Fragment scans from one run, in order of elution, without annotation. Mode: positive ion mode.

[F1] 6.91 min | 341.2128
341.208:999 105.036:91 289.004:85 121.104:76 207.134:72 301.133:71 323.155:71 151.105:69 184.029:68 339.201:68 189.090:66 189.126:66 266.192:63 261.138:62 308.066:62 119.086:60 325.219:60 229.107:59

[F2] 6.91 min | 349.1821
347.270:999 321.901:654 223.131:592 237.126:580 273.226:567 289.136:555 308.213:543 347.173:543 267.170:531 295.835:531 212.966:518 227.069:493 328.717:493 197.918:481 175.074:469 199.107:469 101.005:457 295.869:457

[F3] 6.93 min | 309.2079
309.205:999 307.228:131 144.924:74 234.069:73 307.186:73 180.066:67 201.132:66 174.115:64 271.263:64 280.128:63 118.982:61 153.002:61 306.208:61 270.090:60 242.930:56 215.875:54 261.827:52 267.197:49

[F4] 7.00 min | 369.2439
369.242:999 213.123:171 293.206:132 367.228:117 216.938:86 145.104:84 134.999:83 350.121:83 270.312:81 321.141:81 266.118:75 188.989:70 205.086:70 100.075:69 215.077:69 269.266:69 220.925:67 290.003:67

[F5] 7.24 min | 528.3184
446.234:999 528.312:460 447.238:316 448.232:123 283.202:43 284.215:41 282.184:33 351.249:31 526.338:30 488.153:23 122.058:22 382.267:22 526.248:22 188.103:21 223.048:21 445.986:21 174.091:21 453.151:21

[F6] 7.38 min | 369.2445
367.227:999 367.137:445 273.844:373 201.109:349 217.195:319 366.137:301 121.099:295 156.140:289 169.098:289 325.219:289 145.099:283 165.994:271 270.181:271 301.174:265 228.099:259 329.909:259 273.212:253 177.055:247

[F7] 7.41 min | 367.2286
367.224:999 365.138:123 135.082:65 220.934:62 187.111:59 329.178:59 151.115:58 185.934:58 299.244:57 350.922:56 126.953:54 350.266:54 240.105:50 299.189:47 308.926:47 281.178:46 287.126:46 319.157:45

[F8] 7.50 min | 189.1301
189.127:999 161.132:503 145.100:288 171.118:221 156.091:166 147.113:123 133.101:108 162.135:108 161.095:107 149.080:92 134.971:90 86.970:88 179.103:87 143.088:81 176.095:80 133.958:77 117.938:75 157.004:75

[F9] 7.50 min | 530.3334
446.232:999 283.202:195 447.236:175 448.234:131 189.113:104 382.276:95 329.154:94 528.314:92 249.116:85 358.109:85 336.233:81 278.897:80 167.063:78 329.205:78 443.258:78 331.129:74 481.238:74 449.278:72

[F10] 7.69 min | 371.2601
371.256:999 309.220:405 310.219:102 369.274:87 135.119:60 269.228:52 270.234:50 369.241:45 188.154:39 199.147:38 297.151:38 318.969:35 220.935:32 175.151:31 186.141:31 229.192:31 311.229:31 120.092:30

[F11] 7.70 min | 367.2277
309.220:999 367.225:284 365.138:280 310.224:186 365.207:108 215.181:107 334.709:93 92.059:89 246.166:89 107.053:84 203.149:84 219.053:84 123.116:82 325.209:82 227.181:81 301.192:79 295.161:76 291.238:70

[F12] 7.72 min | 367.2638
309.221:999 365.137:277 310.225:212 287.237:158 189.162:132 159.119:127 301.137:119 212.128:105 259.177:103 269.162:99 147.105:97 240.186:97 328.220:95 157.104:93 201.169:93 151.122:92 98.019:90 268.304:88

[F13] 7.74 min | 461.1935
461.190:999 443.179:658 444.184:296 445.180:196 156.103:59 291.066:55 459.150:54 445.806:52 149.045:50 383.157:50 165.178:49 365.138:49 428.253:47 314.119:46 381.285:46 397.258:45 242.013:44 446.188:42

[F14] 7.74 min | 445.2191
427.205:999 428.206:342 445.215:202 443.330:105 429.211:93 161.133:72 402.851:72 163.105:64 330.894:64 403.018:61 427.146:61 191.143:60 407.225:60 227.139:59 378.036:57 388.026:57 401.055:56 438.874:56

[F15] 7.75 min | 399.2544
399.252:999 205.058:113 248.135:85 286.318:84 161.143:82 274.060:80 359.199:80 332.881:75 147.086:73 129.989:70 172.120:68 252.920:68 298.116:68 209.130:67 174.065:65 323.206:65 250.173:63 314.203:63

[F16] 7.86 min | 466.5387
466.535:999 355.200:118 463.774:118 368.216:106 154.023:103 296.691:97 463.312:95 463.224:93 259.071:89 367.251:84 407.260:84 463.282:84 187.152:80 255.209:80 327.932:78 101.003:74 315.916:74 394.371:74

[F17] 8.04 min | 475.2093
473.311:999 449.742:740 371.155:666 447.222:666 306.792:654 436.849:654 473.268:654 360.878:617 367.281:617 163.145:592 354.045:592 443.172:580 225.096:568 251.103:568 429.286:568 171.024:555 473.502:555 417.249:543

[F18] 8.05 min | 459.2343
459.229:999 427.216:130 457.321:90 236.082:85 284.022:85 442.826:78 375.010:76 387.249:75 337.109:66 415.020:63 265.160:61 329.226:61 428.207:61 98.985:60 218.194:60 261.099:60 457.227:60 219.094:58

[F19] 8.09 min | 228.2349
228.232:999 186.950:117 145.930:116 210.223:89 222.092:72 168.111:64 211.225:63 194.132:59 173.026:58 187.128:56 131.046:54 158.962:54 97.097:51 143.962:51 196.111:47 151.008:46 114.979:45 161.937:45

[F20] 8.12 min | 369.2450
369.240:999 367.221:162 301.212:148 171.089:128 299.127:128 147.083:96 290.112:94 311.238:89 267.105:87 281.108:85 135.087:84 364.913:78 137.016:77 300.968:77 317.921:77 107.963:75 302.932:75 328.228:75

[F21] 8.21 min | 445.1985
445.196:999 143.090:63 158.968:59 145.096:58 279.126:52 384.208:50 442.263:50 443.327:50 350.824:49 310.236:48 443.202:48 439.995:44 343.221:43 221.150:42 401.162:40 403.161:39 226.959:38 300.881:38

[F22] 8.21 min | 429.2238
429.218:999 164.069:133 232.096:83 226.952:81 132.047:79 223.098:78 427.224:48 193.085:47 184.085:45 227.955:44 301.137:44 150.060:40 217.105:40 199.082:39 279.129:39 329.053:38 179.153:37 235.114:36

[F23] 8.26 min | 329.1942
251.143:999 329.190:490 252.147:135 105.070:131 205.097:59 327.106:54 216.100:53 166.046:52 130.081:50 235.099:49 253.147:49 173.131:48 326.272:47 103.067:46 173.092:45 273.193:45 106.072:43 143.087:43

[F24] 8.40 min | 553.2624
553.258:999 198.106:58 465.696:58 550.630:58 419.195:56 474.239:56 313.272:55 333.174:51 285.046:50 318.159:50 551.349:49 240.238:48 288.922:48 329.215:47 439.286:47 452.515:47 299.267:46 193.121:45

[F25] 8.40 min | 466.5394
466.533:999 463.786:101 165.075:98 434.701:93 449.915:79 68.016:73 136.157:73 226.967:69 385.289:68 45.008:66 211.155:66 268.023:63 325.129:62 389.276:60 395.125:60 216.246:58 263.155:58 214.261:55

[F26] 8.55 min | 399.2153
399.210:999 355.207:55 360.043:51 338.825:44 351.861:43 297.157:42 333.247:42 357.212:41 147.985:38 298.146:37 338.411:37 147.115:36 288.818:35 210.092:34 285.170:34 358.244:34 366.293:34 316.131:33

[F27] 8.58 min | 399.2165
399.212:999 226.965:10 157.146:9 167.127:9 70.033:9 243.076:9 210.093:9 397.267:9 150.090:8 390.747:8 338.178:8 301.172:7 357.146:7 109.048:7 150.123:7 179.119:7 215.174:7 336.982:7

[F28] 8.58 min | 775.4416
399.212:999 401.208:270 400.216:255 350.900:55 367.243:53 772.500:52 775.437:50 226.948:49 402.212:45 593.212:45 403.218:44 430.232:41 409.239:39 442.892:34 659.408:34 184.072:33 444.202:33 489.345:33

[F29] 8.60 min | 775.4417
399.209:999 402.215:143 400.213:119 496.978:94 288.920:86 383.230:83 243.175:81 298.181:81 772.504:76 189.052:75 390.240:73 399.263:72 613.455:72 96.076:67 156.142:67 158.980:67 628.846:67 430.240:65

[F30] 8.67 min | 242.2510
242.248:999 220.077:75 239.246:75 135.059:60 177.169:58 105.067:54 195.986:50 204.010:50 67.944:49 149.133:47 203.124:46

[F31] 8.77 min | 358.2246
358.224:999 326.194:472 258.134:208 152.053:202 327.198:184 218.100:82 178.070:69 179.077:68 232.119:54 164.054:53 244.117:53 230.102:47 139.045:45 245.139:44 190.073:42 274.159:41 166.071:38 162.044:37

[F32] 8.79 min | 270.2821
270.279:999 101.957:66 217.190:66 165.065:58 226.168:58 215.183:52 158.960:51 175.225:51 193.008:49 144.058:48 158.988:48 186.187:47

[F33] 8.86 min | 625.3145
625.309:999 623.378:96 623.304:84 421.198:74 354.660:65 330.146:59 438.173:59 609.493:59 622.816:59 235.108:57 621.898:57 105.069:55 161.062:53 561.288:53 604.775:52 220.934:51 257.200:51 311.298:50

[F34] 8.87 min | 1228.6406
625.308:999 626.310:588 627.318:139 362.920:33 437.186:30 406.730:28 509.932:28 226.951:27 624.158:27 865.421:27 626.094:26 620.355:25 647.279:24 951.992:24 256.958:23 452.312:23 878.054:23 840.474:22

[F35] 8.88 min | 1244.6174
641.280:999 642.282:441 643.282:142 644.281:70

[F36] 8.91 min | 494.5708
494.566:999 288.924:139 156.020:68 458.211:68 243.286:64 425.226:63 270.322:61 460.305:55 344.358:53 356.927:53 424.898:53 283.111:52 492.553:51 226.950:49 229.071:49 421.226:49 425.147:49 428.116:49

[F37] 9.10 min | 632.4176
632.411:999 174.089:482 430.910:166 336.236:148 362.926:144 430.234:139 226.951:136 337.233:135 367.252:132 368.251:132 629.386:125 337.292:105 429.235:102 366.275:76 235.127:67 629.910:67 323.167:66 195.034:65

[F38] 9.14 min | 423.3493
423.345:999 288.924:127 361.204:83 239.117:74 295.195:71 420.892:70 151.078:68 157.139:68 175.127:68 321.148:65 337.062:60 421.231:60 179.079:58 401.274:58 369.214:57 116.052:55 154.995:55 318.152:55

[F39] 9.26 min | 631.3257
631.321:999 158.962:156 220.937:126 362.929:119 430.912:97 356.912:87 226.951:84 373.163:78 424.899:78 328.025:65 629.310:62 629.386:62 142.077:61 165.128:60 241.192:60 627.923:58 211.068:56 291.059:56

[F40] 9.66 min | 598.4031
598.397:999 595.383:115 226.947:108 596.416:98 596.365:94 595.904:78 276.164:75 387.229:70 357.657:67 462.116:67 462.767:65 336.247:64 188.092:63 344.261:63 541.982:63 119.080:61 463.234:61 184.888:60

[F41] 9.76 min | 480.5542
480.551:999 254.281:87 206.999:71 228.261:70 385.742:66 473.922:66 378.378:62 478.234:62 343.940:60 257.308:59 287.193:59 160.136:56 438.147:56 196.147:54 235.129:52 267.183:52 478.743:52 478.523:51

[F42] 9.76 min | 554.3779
554.372:999 420.895:211 298.686:141 543.874:138 516.287:134 417.252:128 226.955:121 317.169:111 264.114:109 483.265:107 415.052:102 552.438:100 244.261:98 551.351:98 254.974:96 415.892:96 551.829:96 552.387:96

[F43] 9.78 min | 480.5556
480.551:999 278.883:70 329.241:69 214.118:63 298.232:60 416.960:60 255.279:59 161.100:58 194.925:58 242.281:58 310.018:56 337.003:56 478.556:55 411.298:54 437.319:54 477.329:50 219.068:49 160.081:48

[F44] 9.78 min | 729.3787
624.300:999 625.302:382 533.248:249 626.312:233 430.272:103 727.447:100 184.073:72 184.888:71 298.923:69 510.817:68 383.214:67 524.830:67 252.887:64 726.443:62 158.955:59 243.127:59 331.237:59 505.348:59

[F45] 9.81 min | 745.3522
640.276:999 641.280:715 642.282:289 745.354:159 643.280:91 226.954:27 641.623:26 642.166:24 644.287:22 113.100:22 400.836:22 476.040:22 336.927:21 404.918:21 701.549:21 442.882:20

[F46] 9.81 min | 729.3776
624.299:999 625.307:587 626.310:230 729.379:86 226.956:62 624.379:49 627.295:49 576.894:43 358.249:43 534.249:41 727.470:41 347.115:37 533.248:36 624.902:36 548.294:35 315.047:34 337.205:32 465.255:32

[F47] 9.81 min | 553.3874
553.380:999 550.628:131 551.358:105 491.170:86 173.160:77 226.947:66 235.136:65 339.379:61 482.213:60 515.290:60 543.880:60 551.445:60 551.402:55 550.673:54 214.148:51 520.826:51 417.250:50 486.861:48

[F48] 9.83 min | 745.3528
640.275:999 641.280:586 642.280:239 745.346:137 643.282:86

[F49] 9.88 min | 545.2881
545.281:999 173.157:104 543.384:86 438.200:84 510.840:82 510.334:78 400.266:75 543.578:75 185.132:59 243.165:59 239.240:48 248.887:46 503.356:46 477.169:44 518.253:44 503.262:43 517.749:42 226.950:41

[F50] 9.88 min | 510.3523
508.581:999 507.323:70 467.317:68 499.350:64 162.980:54 329.234:51 373.709:48 344.930:47 233.138:45 343.192:45 493.793:45 289.797:44 308.886:42 319.157:42 489.816:42 508.692:42 299.299:41 389.246:41

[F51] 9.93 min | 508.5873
306.891:999 254.142:837 246.125:729 256.301:675 232.133:648 371.181:634 215.959:621 452.485:594 453.654:567 492.545:567 288.919:526 440.964:526 243.130:513 480.255:513 361.377:500 505.285:500 215.086:486 256.266:486

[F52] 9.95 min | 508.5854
508.580:999 177.116:79 437.140:79 443.936:75 232.133:72 220.797:71 506.270:70 113.051:63 219.094:62 371.156:62 144.072:60 125.058:58 407.187:58 169.129:56 464.528:54 487.233:51 499.335:51 158.980:50

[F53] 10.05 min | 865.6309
226.952:999 456.842:790 505.000:647 184.075:628 192.872:552 726.767:533 592.804:495 640.739:457 362.927:438 552.790:438 850.583:428 430.927:419 253.882:409 388.849:400 720.701:400 476.082:381 797.060:381 265.063:371

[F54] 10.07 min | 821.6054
184.072:999 498.901:929 786.053:857 226.951:799 461.309:752 631.369:728 817.512:705 818.503:670 704.388:634 235.172:623 439.303:599 555.274:564 414.772:540 503.177:529 381.180:505 358.283:494 419.843:494 354.268:482

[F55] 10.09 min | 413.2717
410.474:999 411.472:589 371.161:410 210.973:236 301.143:231 341.240:217 411.270:217 140.960:207 297.285:207 411.194:193 275.055:184 354.173:174 232.118:170

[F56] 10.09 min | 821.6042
821.598:999 817.514:171 818.508:145 226.954:126 592.481:124 184.078:112 621.427:106 786.075:102 255.171:98 375.119:96 158.964:92 200.951:92 813.280:92 437.145:90 353.911:86 623.323:84 819.097:84 591.478:82

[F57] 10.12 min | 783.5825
393.298:999 413.267:573 394.302:325 414.271:191 226.948:92 395.301:84 184.071:74 302.144:69 393.687:55 780.730:52 415.269:51 578.850:48 434.320:46 301.139:44 306.939:44 781.738:44 479.798:40 308.906:39

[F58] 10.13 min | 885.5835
495.300:999 496.303:318 494.566:282 413.267:276 414.267:120 495.567:81 497.304:76 885.576:59 301.137:42 226.954:29 496.570:29 411.482:23

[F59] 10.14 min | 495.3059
495.300:999 226.950:62 158.969:31 414.266:28 492.548:27 362.921:25 326.182:22 458.748:22 90.976:21 271.961:21 493.543:21 269.861:20 381.089:20 476.530:20 189.156:19 455.110:19 493.595:19 268.953:19

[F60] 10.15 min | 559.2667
355.111:999 444.186:351 356.112:277 445.184:132 357.109:76 446.182:67 455.280:48 264.157:44 413.261:42 167.068:39 173.076:38 353.896:38 414.267:36 289.926:35 354.795:35 495.297:35 215.115:34 200.951:33

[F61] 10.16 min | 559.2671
355.111:999 444.185:280 356.117:210 357.110:159 445.190:139 559.263:120 446.190:42 173.082:41 226.951:34 413.258:30 216.925:28 350.120:26 358.115:26 454.192:25 460.179:22 246.869:20

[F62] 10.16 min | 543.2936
339.135:999 340.141:513 429.217:350 333.149:159 428.207:150 341.139:136 511.295:119 232.197:103 425.235:103 289.248:93 541.363:91 185.105:87 196.092:87 540.340:87 334.148:84 313.258:82 315.181:82 507.311:80

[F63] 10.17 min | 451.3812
413.265:999 451.376:601 414.270:215 252.888:50 318.362:47 369.291:45 177.124:44 381.308:42 429.299:40 135.059:38 431.769:38 435.339:38 301.143:37 338.342:37 409.279:35 259.033:33 386.177:33 415.276:33

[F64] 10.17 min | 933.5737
339.135:999 543.288:435 413.265:199 428.208:185 340.141:161 466.551:161 226.951:127 341.136:126 429.214:121 796.793:106 544.298:103 697.469:99 362.939:97 411.477:88 495.307:88 422.244:85 545.300:85 870.769:80

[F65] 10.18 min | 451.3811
451.376:999 413.268:699 414.275:196 448.267:97 167.032:95 239.255:76 178.988:73 381.285:73 204.989:68 226.947:64 363.261:62 445.255:62 449.214:62 260.891:61 200.954:54

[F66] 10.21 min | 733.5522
733.543:999 226.951:204 158.962:176 430.921:161 184.075:139 498.904:139 329.259:124 185.885:117 311.197:115 729.947:109 105.077:104 176.134:102 381.260:102 704.412:102 415.774:100 463.868:98 294.942:93 358.282:93

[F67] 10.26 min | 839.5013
839.491:999 226.954:313 566.889:202 584.252:171 583.252:126 430.915:117 702.865:99 200.954:90 837.476:77 634.874:75 481.562:65 298.202:64 63.007:62 585.265:62 503.267:61 431.934:60 837.589:59 270.987:57

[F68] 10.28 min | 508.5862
506.565:999 285.352:941 257.275:854 411.407:723 441.293:709 487.313:709 256.292:695 306.893:695 439.128:680 381.187:651 449.810:651 129.987:637 283.184:637 270.311:622 471.819:608 158.966:579 295.298:579 492.545:565

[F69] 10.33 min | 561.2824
355.110:999 356.115:409 444.187:173 357.106:133 445.190:82 559.378:74 391.228:46 358.115:40 355.884:31 290.109:30 254.993:29 162.938:27 227.952:26 529.830:26 200.097:25 307.829:25 318.823:25 351.150:25

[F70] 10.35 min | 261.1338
261.131:999 259.281:122 214.075:81 180.994:78 249.959:67 187.055:64 105.957:62 177.090:58 258.281:53 259.116:53

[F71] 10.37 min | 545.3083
339.134:999 340.142:270 428.211:239 429.212:126 341.141:92 438.194:81 430.229:62 254.104:58 407.895:58 429.264:58 297.831:57 510.332:55 372.184:54 121.832:53 329.266:52 338.768:52 320.849:51 512.321:51

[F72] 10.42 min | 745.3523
745.345:999 226.949:88 472.893:61 742.713:56 159.965:37 362.950:34 376.234:31 609.802:30 491.129:30 641.778:30 257.079:29 430.915:29 443.174:28 643.922:28 614.125:27 442.868:26 545.836:26 563.884:26

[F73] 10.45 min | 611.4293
611.423:999 600.934:137 404.922:124 447.904:117 311.204:111 560.067:111 597.398:111 609.463:111 472.906:107 593.764:105 272.194:100 185.132:96 575.713:96 609.611:96 226.957:94 308.881:94 135.006:92 551.808:92

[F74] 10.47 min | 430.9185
226.952:999 429.318:241 362.942:178 429.267:164 294.947:137 227.962:135 158.966:133 397.742:117 228.016:112 184.888:110 252.874:110 429.236:103 156.982:101 415.260:101 428.269:101 253.876:97 332.264:95 242.877:92

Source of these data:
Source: Cyanobacteria
Mass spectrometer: maXis
Preparation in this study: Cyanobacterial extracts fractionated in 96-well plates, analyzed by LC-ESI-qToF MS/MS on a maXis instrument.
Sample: method: LC-ESI-qToF MS/MS, maXis
Title: Cyanobacteria
